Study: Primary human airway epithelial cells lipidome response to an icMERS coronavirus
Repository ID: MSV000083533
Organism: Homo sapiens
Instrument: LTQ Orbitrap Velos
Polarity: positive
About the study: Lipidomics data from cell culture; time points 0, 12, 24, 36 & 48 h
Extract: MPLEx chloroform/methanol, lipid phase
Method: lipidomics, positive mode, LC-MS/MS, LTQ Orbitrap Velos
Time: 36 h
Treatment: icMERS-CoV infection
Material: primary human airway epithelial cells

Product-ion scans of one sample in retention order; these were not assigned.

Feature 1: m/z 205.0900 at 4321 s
MZ | Int.
--- | ---
70.9830 | 36
104.0670 | 85
119.1102 | 35
123.0863 | 38
128.0791 | 55
129.9778 | 61
135.0892 | 54
143.0671 | 54
145.1563 | 51
147.1666 | 40
148.9913 | 999
150.0499 | 44
157.1127 | 34
160.1840 | 45
162.1164 | 59
163.1758 | 140
177.1863 | 67
187.1398 | 317

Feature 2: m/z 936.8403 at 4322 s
MZ | Int.
--- | ---
605.7164 | 34
625.6624 | 230
626.7476 | 136
627.6578 | 442
628.6638 | 235
629.7457 | 90
630.7707 | 41
631.7723 | 58
632.6754 | 35
651.6817 | 616
652.6766 | 418
653.7020 | 999
654.6772 | 420
655.7722 | 102
679.7001 | 365
680.6895 | 77
919.0985 | 48
919.9746 | 135

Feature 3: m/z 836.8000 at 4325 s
MZ | Int.
--- | ---
535.6356 | 88
537.5870 | 668
549.6777 | 80
551.6600 | 187
552.7439 | 60
563.6019 | 999
565.7131 | 156
577.6733 | 349
578.6519 | 89
579.6848 | 92
591.6581 | 127
605.7145 | 64
776.9601 | 97
777.7640 | 282
778.7773 | 56
818.2511 | 107
819.0109 | 417
819.9574 | 451

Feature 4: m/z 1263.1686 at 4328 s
MZ | Int.
--- | ---
490.5546 | 126
650.6029 | 798
651.6809 | 184
654.7087 | 137
658.6121 | 999
672.9021 | 186
675.6845 | 305
700.7258 | 461
701.7668 | 651
702.6945 | 945
731.6836 | 140
914.9580 | 156
1136.5193 | 114
1205.4215 | 256
1232.5830 | 263
1233.4185 | 171
1245.5345 | 588
1246.2761 | 159

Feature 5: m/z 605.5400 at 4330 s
MZ | Int.
--- | ---
135.0802 | 78
137.1618 | 59
149.1395 | 76
165.1942 | 52
247.2944 | 263
248.2700 | 126
265.3187 | 999
266.2938 | 610
267.2982 | 232
293.3527 | 108
321.2953 | 289
322.3293 | 119
341.3967 | 179
530.6367 | 195
531.6320 | 192
586.7222 | 88
587.7686 | 159
588.6918 | 54

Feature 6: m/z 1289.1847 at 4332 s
MZ | Int.
--- | ---
502.3725 | 58
688.5818 | 57
700.6509 | 999
701.6909 | 999
702.7206 | 96
703.6969 | 606
725.5882 | 130
728.6830 | 178
729.7663 | 393
730.9828 | 73
731.6954 | 56
921.7404 | 150
991.2180 | 91
1036.3936 | 84
1189.4672 | 74
1230.4329 | 109
1254.3304 | 73
1272.8182 | 170

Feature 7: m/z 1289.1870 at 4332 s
MZ | Int.
--- | ---
431.1420 | 46
543.4404 | 31
616.5997 | 55
658.6464 | 87
686.6571 | 88
700.6606 | 999
701.6969 | 160
702.7287 | 169
712.6042 | 31
728.6285 | 378
742.8005 | 40
756.7780 | 34
970.2131 | 30
1021.0718 | 99
1227.4957 | 114
1243.7513 | 46
1245.6479 | 39

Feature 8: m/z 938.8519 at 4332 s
MZ | Int.
--- | ---
266.2711 | 51
615.6671 | 32
655.6990 | 999
681.6836 | 73
921.9926 | 232

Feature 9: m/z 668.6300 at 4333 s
MZ | Int.
--- | ---
283.2687 | 56
369.3553 | 413
370.4175 | 999
371.3682 | 657
523.5025 | 41
549.7646 | 56
550.7341 | 163
592.7205 | 39
607.9991 | 62
608.9201 | 121
609.8666 | 89
624.6148 | 40
632.5858 | 47
633.6906 | 60
649.7260 | 40
650.6437 | 421
651.6784 | 231
657.4608 | 39

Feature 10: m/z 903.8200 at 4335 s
MZ | Int.
--- | ---
577.6635 | 33
578.5981 | 58
602.6682 | 37
603.6760 | 540
604.6466 | 999
605.6256 | 47
606.6395 | 43
630.6498 | 51
868.8979 | 31
886.9423 | 267

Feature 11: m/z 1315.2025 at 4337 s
MZ | Int.
--- | ---
609.9433 | 73
656.6228 | 87
686.7078 | 110
700.7188 | 557
708.0873 | 112
712.8818 | 87
714.8589 | 78
726.7698 | 121
728.8177 | 999
731.8821 | 137
754.9484 | 118
782.7516 | 82
898.0513 | 71
902.0249 | 66
1027.0948 | 62
1051.3563 | 64
1252.6433 | 67
1297.3663 | 166

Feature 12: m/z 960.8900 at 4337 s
MZ | Int.
--- | ---
576.6725 | 34
603.6894 | 190
604.6738 | 486
605.6796 | 417
631.6852 | 155
632.7159 | 462
633.7294 | 430
634.7234 | 34
658.7758 | 55
659.7608 | 313
660.7648 | 989
661.7368 | 999
662.4813 | 38
689.7507 | 40
926.1018 | 40
943.0597 | 143
944.0242 | 630

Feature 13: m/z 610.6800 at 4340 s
MZ | Int.
--- | ---
591.9053 | 999
592.9013 | 141

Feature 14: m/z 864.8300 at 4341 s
MZ | Int.
--- | ---
537.5402 | 102
549.6156 | 46
551.7399 | 216
563.5866 | 461
564.6503 | 241
565.6361 | 899
577.6284 | 569
578.4579 | 64
579.6348 | 189
583.5249 | 56
590.6501 | 143
591.6018 | 999
593.6569 | 67
605.7288 | 162
619.8668 | 56
806.7388 | 52
846.9457 | 238
847.9374 | 512

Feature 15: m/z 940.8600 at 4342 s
MZ | Int.
--- | ---
589.6664 | 231
603.6404 | 43
615.7333 | 61
617.6845 | 65
627.6963 | 62
628.7229 | 58
629.6486 | 84
641.7681 | 168
654.6025 | 59
655.6831 | 366
656.6831 | 769
657.6578 | 767
658.6665 | 73
682.7172 | 212
683.6925 | 241
922.0870 | 95
923.1357 | 258
923.9941 | 999

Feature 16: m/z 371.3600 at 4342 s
MZ | Int.
--- | ---
135.0118 | 308
136.1323 | 346
147.1277 | 307
161.2075 | 383
162.1994 | 657
190.2287 | 538
205.1991 | 458
217.2110 | 505
244.2399 | 999
245.2635 | 669
258.2530 | 578
259.2595 | 787
260.2874 | 513
261.2945 | 526
275.3313 | 503
289.3450 | 813
315.3746 | 314
353.4069 | 568

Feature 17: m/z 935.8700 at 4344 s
MZ | Int.
--- | ---
578.6284 | 178
579.6222 | 248
580.5991 | 160
605.6401 | 188
606.6616 | 473
607.6631 | 677
608.6458 | 474
609.6903 | 84
632.6668 | 361
633.6899 | 810
634.6826 | 999
635.6761 | 799
636.6863 | 634
660.7158 | 123
661.7361 | 256
662.6923 | 227
918.0439 | 89
918.9767 | 552

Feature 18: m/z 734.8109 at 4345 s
MZ | Int.
--- | ---
184.0395 | 174
716.2250 | 82
717.1605 | 230
717.8716 | 999

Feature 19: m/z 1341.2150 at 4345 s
MZ | Int.
--- | ---
602.7027 | 89
652.4416 | 152
673.2894 | 110
674.6927 | 101
700.6931 | 999
701.5383 | 240
702.8042 | 147
728.7479 | 504
730.6721 | 307
732.6797 | 168
739.9537 | 102
742.7617 | 170
750.7704 | 116
754.7645 | 230
756.8262 | 143
1171.0775 | 90
1313.9607 | 107
1323.6658 | 396

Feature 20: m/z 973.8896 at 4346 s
MZ | Int.
--- | ---
603.5258 | 195
604.6156 | 224
618.7454 | 89
632.7938 | 124
634.8479 | 114
645.7499 | 110
646.8021 | 134
648.8451 | 143
659.7900 | 117
660.7684 | 131
672.8274 | 112
673.7987 | 303
674.7366 | 430
913.8864 | 91
939.1548 | 165
955.2040 | 236
956.1511 | 430
957.0402 | 999

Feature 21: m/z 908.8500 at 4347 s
MZ | Int.
--- | ---
578.6339 | 49
579.6224 | 79
580.6429 | 85
581.6514 | 90
605.6978 | 238
606.6813 | 805
607.6692 | 999
608.6649 | 275
609.6620 | 287
634.7097 | 104
635.7005 | 131
891.9829 | 106

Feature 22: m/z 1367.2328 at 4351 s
MZ | Int.
--- | ---
608.9373 | 300
729.9775 | 211
743.5881 | 481
756.7679 | 233
757.7201 | 267
764.7075 | 193
781.8313 | 387
784.2249 | 380
785.9183 | 449
1030.2209 | 183
1095.9785 | 216
1112.2295 | 193
1249.5682 | 197
1305.2706 | 320
1308.4720 | 217
1349.1224 | 204
1350.3048 | 999
1351.2441 | 700

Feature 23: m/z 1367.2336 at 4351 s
MZ | Int.
--- | ---
457.4054 | 131
700.6664 | 271
726.7628 | 111
742.8127 | 135
754.8055 | 122
756.8523 | 679
761.7932 | 135
780.8306 | 145
782.7058 | 199
784.8153 | 760
805.7810 | 155
1209.3560 | 161
1235.4775 | 115
1307.2045 | 199
1316.0442 | 119
1331.5790 | 117
1349.3461 | 999
1350.4156 | 322

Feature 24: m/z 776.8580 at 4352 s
MZ | Int.
--- | ---
370.4452 | 80
758.1776 | 48
759.0253 | 248
759.8922 | 999

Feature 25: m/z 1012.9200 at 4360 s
MZ | Int.
--- | ---
629.7100 | 42
656.7173 | 74
657.6885 | 102
659.6879 | 69
660.8026 | 95
661.7216 | 105
684.6969 | 65
685.7021 | 69
686.7412 | 57
687.7367 | 85
688.7223 | 79
689.7924 | 85
711.7346 | 45
712.7632 | 100
713.7391 | 164
977.9557 | 93
995.3380 | 140
996.0332 | 999

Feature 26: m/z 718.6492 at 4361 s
MZ | Int.
--- | ---
184.0152 | 95
340.3662 | 47
369.3435 | 469
564.7667 | 67
577.5942 | 999
603.6370 | 37
658.6332 | 68
700.1072 | 59
700.7727 | 190
701.7244 | 184

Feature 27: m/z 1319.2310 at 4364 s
MZ | Int.
--- | ---
700.8920 | 144
714.6791 | 727
731.7661 | 999
732.7013 | 656
733.6912 | 183
742.6697 | 722
744.0355 | 196
744.8411 | 407
756.7067 | 149
757.7744 | 253
758.7346 | 235
784.9502 | 341
785.8021 | 223
1008.2106 | 179
1066.2719 | 141
1257.5862 | 264
1301.5208 | 566
1307.3191 | 182

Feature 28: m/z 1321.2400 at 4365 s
MZ | Int.
--- | ---
708.9114 | 172
715.7250 | 325
716.7881 | 367
732.7258 | 223
733.7985 | 295
736.8369 | 175
742.7531 | 315
743.7162 | 342
744.7119 | 232
760.8053 | 219
983.1072 | 209
1233.6764 | 164
1261.4661 | 218
1263.6084 | 163
1265.5521 | 166
1285.4985 | 467
1303.5381 | 999
1304.5936 | 430

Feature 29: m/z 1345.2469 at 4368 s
MZ | Int.
--- | ---
741.8775 | 53
742.8071 | 251
743.7551 | 283
744.5901 | 36
784.7748 | 711
785.7289 | 999
1286.3097 | 38
1328.4235 | 109

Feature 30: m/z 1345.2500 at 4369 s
MZ | Int.
--- | ---
179.1710 | 65
189.8154 | 66
503.1495 | 70
527.8181 | 84
600.1681 | 74
661.4023 | 68
711.9062 | 70
742.5919 | 240
784.6356 | 999
792.5414 | 72
869.0498 | 67
933.4442 | 73
999.2676 | 73
1006.9955 | 69
1116.7274 | 68
1151.0693 | 100
1269.8212 | 200
1300.6196 | 134

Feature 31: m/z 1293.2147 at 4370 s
MZ | Int.
--- | ---
514.3903 | 273
689.7446 | 438
706.7220 | 358
732.8280 | 527
956.9154 | 303
1011.8682 | 223
1040.9877 | 230
1041.9412 | 791
1059.9032 | 444
1110.8097 | 253
1117.2415 | 242
1152.4359 | 207
1174.0947 | 427
1250.5759 | 246
1257.5544 | 269
1258.3344 | 334
1276.3397 | 999
1285.9003 | 207

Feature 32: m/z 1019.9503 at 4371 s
MZ | Int.
--- | ---
363.4320 | 82
369.4041 | 999
637.7179 | 67
649.7607 | 179
651.7018 | 423
663.6960 | 84
689.8558 | 192
697.7905 | 220
703.8597 | 96
717.7761 | 82
723.8666 | 91
731.8723 | 181
737.8264 | 450
743.9108 | 91
757.9319 | 124
812.0120 | 76
908.1360 | 57
1002.1206 | 112

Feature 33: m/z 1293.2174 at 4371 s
MZ | Int.
--- | ---
664.3167 | 340
680.7580 | 956
704.8882 | 482
706.6606 | 520
731.7532 | 848
732.7685 | 632
760.8219 | 357
983.0680 | 307
1044.9877 | 280
1096.9017 | 292
1152.2506 | 455
1168.0024 | 282
1233.3582 | 568
1251.3444 | 366
1257.5042 | 312
1275.3768 | 999
1276.3276 | 310
1281.5013 | 415

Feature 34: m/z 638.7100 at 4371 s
MZ | Int.
--- | ---
296.3316 | 21
297.3352 | 20
324.3628 | 220
325.3664 | 297
326.3695 | 76
328.3576 | 22
329.3612 | 34
339.3823 | 15
352.3942 | 187
353.3976 | 302
354.4008 | 94
356.3894 | 24
357.3925 | 38
380.4258 | 14
381.4291 | 29
619.6957 | 234
620.6993 | 195
638.7095 | 999

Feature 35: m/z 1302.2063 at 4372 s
MZ | Int.
--- | ---
686.7753 | 151
689.7726 | 134
691.7366 | 141
701.6030 | 161
714.6825 | 999
715.7625 | 745
729.7852 | 125
740.8602 | 375
741.6128 | 188
743.8167 | 174
750.7642 | 121
1092.6390 | 273
1109.0966 | 123
1226.5806 | 242
1283.7865 | 220
1284.6573 | 544
1285.4897 | 122
1293.8021 | 155

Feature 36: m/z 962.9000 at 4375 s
MZ | Int.
--- | ---
577.6654 | 254
578.6434 | 646
579.6355 | 470
605.6433 | 219
606.6687 | 477
607.6837 | 382
634.7405 | 188
635.7065 | 183
659.7214 | 156
660.7485 | 444
661.7615 | 757
662.7455 | 939
663.7395 | 999
687.8950 | 109
688.7599 | 445
689.7346 | 537
945.0581 | 168
945.9991 | 678

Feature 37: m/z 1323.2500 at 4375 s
MZ | Int.
--- | ---
711.8068 | 128
717.7441 | 230
736.8439 | 399
745.1863 | 107
789.0662 | 96
1070.7562 | 113
1169.7051 | 169
1212.1821 | 100
1226.2997 | 170
1235.9305 | 93
1262.9890 | 258
1263.9984 | 181
1281.5656 | 106
1288.4626 | 128
1289.3182 | 98
1293.9758 | 217
1305.4850 | 710
1323.2325 | 999

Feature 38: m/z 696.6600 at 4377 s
MZ | Int.
--- | ---
311.3611 | 54
369.4019 | 399
370.4153 | 999
371.3763 | 770
397.3193 | 37
536.6147 | 31
551.8095 | 40
577.0848 | 33
577.9075 | 91
578.8585 | 44
620.6263 | 46
636.7081 | 117
638.6160 | 31
661.0516 | 47
678.0452 | 81
678.7056 | 383
679.7029 | 297

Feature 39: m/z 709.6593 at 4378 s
MZ | Int.
--- | ---
385.4615 | 129
395.3391 | 107
421.4584 | 105
521.1606 | 82
578.8262 | 112
579.5905 | 78
604.7240 | 210
605.7986 | 121
623.8318 | 105
633.5256 | 79
646.9470 | 124
649.5852 | 278
651.4758 | 180
652.8615 | 79
653.8444 | 120
664.5815 | 285
691.6028 | 999
692.6874 | 416

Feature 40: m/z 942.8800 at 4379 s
MZ | Int.
--- | ---
591.6648 | 257
603.6877 | 74
615.7264 | 63
617.6354 | 98
629.6924 | 77
641.6144 | 70
643.6982 | 218
645.8004 | 44
656.7670 | 74
657.7977 | 151
658.9370 | 49
659.7562 | 202
685.8452 | 107
686.8229 | 53
908.0427 | 54
924.1787 | 93
925.0737 | 211
926.0127 | 999

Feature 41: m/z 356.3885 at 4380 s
MZ | Int.
--- | ---
111.0618 | 50
211.2168 | 32
216.2106 | 44
227.2838 | 31
233.2581 | 39
269.1869 | 64
282.2668 | 85
293.2393 | 33
299.3238 | 45
310.3077 | 97
312.3657 | 87
313.2970 | 52
314.3440 | 52
315.2922 | 39
320.3436 | 58
336.3365 | 38
339.3548 | 999
340.2251 | 67

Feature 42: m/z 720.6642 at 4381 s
MZ | Int.
--- | ---
105.9206 | 45
175.2099 | 55
184.0733 | 999
282.3068 | 76
369.3543 | 61
444.8242 | 54
519.8105 | 55

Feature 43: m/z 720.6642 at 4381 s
MZ | Int.
--- | ---
369.3326 | 999
702.6028 | 65
703.7307 | 161

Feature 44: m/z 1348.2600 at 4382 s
MZ | Int.
--- | ---
738.0702 | 160
742.7350 | 832
743.8102 | 826
745.7894 | 403
759.8006 | 134
760.7521 | 214
770.9269 | 157
784.8615 | 468
785.8348 | 543
786.9269 | 431
787.8722 | 407
809.0471 | 105
883.9935 | 110
1198.6180 | 89
1288.0090 | 231
1289.6301 | 107
1313.0957 | 178
1330.5341 | 999

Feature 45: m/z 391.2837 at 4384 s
MZ | Int.
--- | ---
113.1555 | 314
149.0047 | 855
167.0604 | 185
261.1797 | 160
279.1896 | 999

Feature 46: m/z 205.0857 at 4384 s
MZ | Int.
--- | ---
73.0972 | 34
95.0674 | 155
99.1061 | 45
137.1338 | 57
145.1057 | 53
147.1772 | 66
149.0920 | 999
160.1959 | 69
163.1665 | 99
188.0992 | 170

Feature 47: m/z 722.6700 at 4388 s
MZ | Int.
--- | ---
369.3649 | 441
370.3705 | 999
371.3817 | 537
592.7318 | 30
661.8690 | 44
662.6440 | 70
663.7029 | 33
703.8823 | 75
704.7952 | 183
705.6221 | 500
706.5471 | 72

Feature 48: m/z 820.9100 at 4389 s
MZ | Int.
--- | ---
296.3316 | 20
297.3349 | 19
506.5662 | 25
507.5696 | 64
508.5733 | 36
534.5977 | 19
535.6008 | 60
536.6047 | 35
562.6295 | 46
563.6323 | 170
564.6359 | 121
567.6274 | 15
568.6303 | 12
591.6643 | 60
592.6671 | 47
801.8989 | 54
802.9018 | 142
820.9131 | 999

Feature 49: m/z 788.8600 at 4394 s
MZ | Int.
--- | ---
184.0587 | 999
185.0567 | 72
552.8776 | 48
603.6052 | 178
647.8131 | 38
728.8550 | 42
753.0854 | 32
754.0227 | 49
770.8544 | 322
771.9584 | 345

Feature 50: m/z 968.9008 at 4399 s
MZ | Int.
--- | ---
601.6129 | 185
603.7056 | 104
629.7490 | 343
645.8119 | 71
647.5197 | 80
655.7164 | 99
657.6793 | 213
669.7285 | 82
683.7647 | 904
684.7965 | 86
685.7246 | 983
686.7930 | 99
687.9064 | 78
711.7465 | 999
712.6833 | 66
950.2061 | 307
951.1422 | 631
952.0217 | 733

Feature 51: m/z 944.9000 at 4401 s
MZ | Int.
--- | ---
589.6819 | 135
591.7443 | 74
603.6760 | 125
617.7485 | 231
619.6817 | 163
631.6907 | 197
643.6855 | 191
645.7286 | 730
657.7538 | 64
658.7321 | 63
659.6929 | 150
660.7504 | 72
671.8580 | 144
673.7909 | 121
688.8682 | 86
926.2776 | 80
927.1185 | 427
928.0477 | 999

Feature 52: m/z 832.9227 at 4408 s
MZ | Int.
--- | ---
184.0497 | 48
520.6830 | 107
576.8031 | 129
590.8864 | 116
815.0300 | 746
815.9805 | 999

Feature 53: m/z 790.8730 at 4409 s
MZ | Int.
--- | ---
184.0733 | 218
185.0770 | 49
186.0774 | 18
300.3250 | 16
356.3853 | 8
534.5987 | 61
562.6278 | 7
592.6746 | 21
772.8603 | 34
790.8734 | 999

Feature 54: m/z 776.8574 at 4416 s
MZ | Int.
--- | ---
184.0733 | 128
216.2323 | 38
254.2841 | 46
268.2998 | 139
272.2949 | 494
282.3155 | 128
296.3310 | 302
300.3260 | 999
328.3575 | 34
356.3889 | 67
758.8499 | 117
776.8605 | 800

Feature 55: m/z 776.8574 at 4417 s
MZ | Int.
--- | ---
300.3433 | 616
356.4199 | 107
580.7887 | 54
594.8829 | 89
646.8743 | 42
716.7852 | 77
718.8070 | 45
758.9503 | 836
759.9713 | 999

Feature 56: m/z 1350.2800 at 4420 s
MZ | Int.
--- | ---
618.5489 | 228
742.7667 | 202
761.8654 | 350
763.7380 | 350
764.9354 | 237
772.7480 | 198
773.8318 | 205
785.9430 | 238
788.8534 | 498
789.7935 | 501
790.8260 | 209
911.1168 | 244
1110.2272 | 445
1290.6154 | 537
1308.0785 | 213
1331.5433 | 300
1332.5983 | 999
1341.7233 | 387

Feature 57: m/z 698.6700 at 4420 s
MZ | Int.
--- | ---
331.2764 | 189
369.3209 | 292
370.4383 | 312
371.3767 | 179
425.3774 | 79
552.6451 | 83
553.8047 | 162
566.8209 | 97
567.7498 | 304
580.6722 | 261
581.7847 | 999
638.4600 | 189
639.3760 | 85
640.5214 | 93
662.7900 | 130
679.7239 | 78
680.6573 | 746
681.5106 | 514

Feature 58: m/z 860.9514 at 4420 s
MZ | Int.
--- | ---
184.0730 | 253
238.9032 | 37
242.1900 | 41
251.8299 | 38
261.8613 | 44
265.2534 | 42
267.2684 | 67
325.0311 | 47
352.3549 | 70
352.9616 | 47
424.8398 | 46
548.6139 | 80
590.6646 | 58
604.6107 | 56
807.6937 | 38
837.5284 | 45
842.9089 | 102
860.9407 | 999

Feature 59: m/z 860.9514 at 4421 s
MZ | Int.
--- | ---
575.7247 | 31
577.8517 | 34
604.8066 | 38
842.9121 | 391
843.9901 | 999

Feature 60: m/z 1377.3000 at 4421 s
MZ | Int.
--- | ---
764.9086 | 287
770.8341 | 159
773.7401 | 264
786.7002 | 137
789.8225 | 127
790.7471 | 143
816.8044 | 158
817.9384 | 140
1219.5660 | 118
1248.7998 | 167
1317.5797 | 305
1319.5206 | 112
1332.3499 | 228
1341.6106 | 192
1342.6477 | 197
1358.6053 | 315
1359.6566 | 999
1360.8246 | 159
